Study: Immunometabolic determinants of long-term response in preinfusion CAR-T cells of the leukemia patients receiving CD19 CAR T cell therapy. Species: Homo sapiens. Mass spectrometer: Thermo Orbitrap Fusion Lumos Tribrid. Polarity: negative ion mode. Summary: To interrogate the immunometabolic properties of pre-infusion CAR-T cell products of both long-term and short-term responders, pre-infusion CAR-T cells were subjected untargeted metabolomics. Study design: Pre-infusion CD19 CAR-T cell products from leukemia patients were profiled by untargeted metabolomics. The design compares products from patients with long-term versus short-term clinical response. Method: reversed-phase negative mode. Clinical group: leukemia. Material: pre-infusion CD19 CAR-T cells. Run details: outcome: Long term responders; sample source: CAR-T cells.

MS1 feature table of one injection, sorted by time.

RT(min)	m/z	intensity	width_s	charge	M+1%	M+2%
3.20	126.9052	1.6e5	2	-	-	-
3.23	426.0737	2.0e5	5	1	34	7
3.23	142.0876	1.9e5	7	1	7	-
3.23	320.9711	1.6e5	7	1	9	34
3.23	395.1439	1.5e5	5	1	19	-
3.23	346.9192	1.3e5	6	1	11	104
3.23	124.0770	1.1e5	7	1	9	-
3.23	168.0669	9.9e4	7	1	9	-
3.23	244.0360	6.7e4	8	-	-	-
3.23	353.9898	5.3e4	9	-	-	-
3.24	310.9424	2.2e5	7	1	6	65
3.24	202.0612	1.6e5	23	-	-	-
3.24	373.1620	6.1e4	5	1	21	-
3.24	275.9733	5.9e4	8	-	-	-
3.26	202.0993	7.7e4	4	-	-	-
3.26	202.4757	5.5e4	6	-	-	-
3.27	202.0900	2.7e5	40	-	-	-
3.27	201.6825	7.4e4	5	-	-	-
3.32	202.0574	1.1e5	7	-	-	-
3.36	276.0177	7.6e4	5	-	-	-
3.37	201.6846	5.7e4	20	-	-	-
3.38	126.9052	1.9e5	10	-	-	-
3.39	117.0194	1.1e5	6	-	-	-
3.40	127.0151	1.3e5	14	-	-	-
3.40	131.0352	1.0e5	44	-	-	-
3.41	121.0446	1.5e5	5	-	-	-
3.45	127.0151	1.3e5	4	-	-	-
3.46	126.9052	1.7e5	6	-	-	-
3.46	111.0201	1.0e5	5	-	-	-
3.47	202.0594	1.2e5	13	-	-	-
3.48	202.0994	8.5e4	8	-	-	-
3.48	118.9270	4.9e4	19	-	-	-
3.49	202.1024	6.6e4	9	-	-	-
3.50	634.1303	4.6e4	8	1	42	-
3.51	121.0446	1.3e5	6	-	-	-
3.51	338.0669	4.6e4	8	-	-	-
3.52	202.0612	1.8e5	20	-	-	-
3.53	306.0769	8.4e4	9	1	11	-
3.54	633.1274	1.9e5	8	-	-	-
3.54	117.0194	1.0e5	6	-	-	-
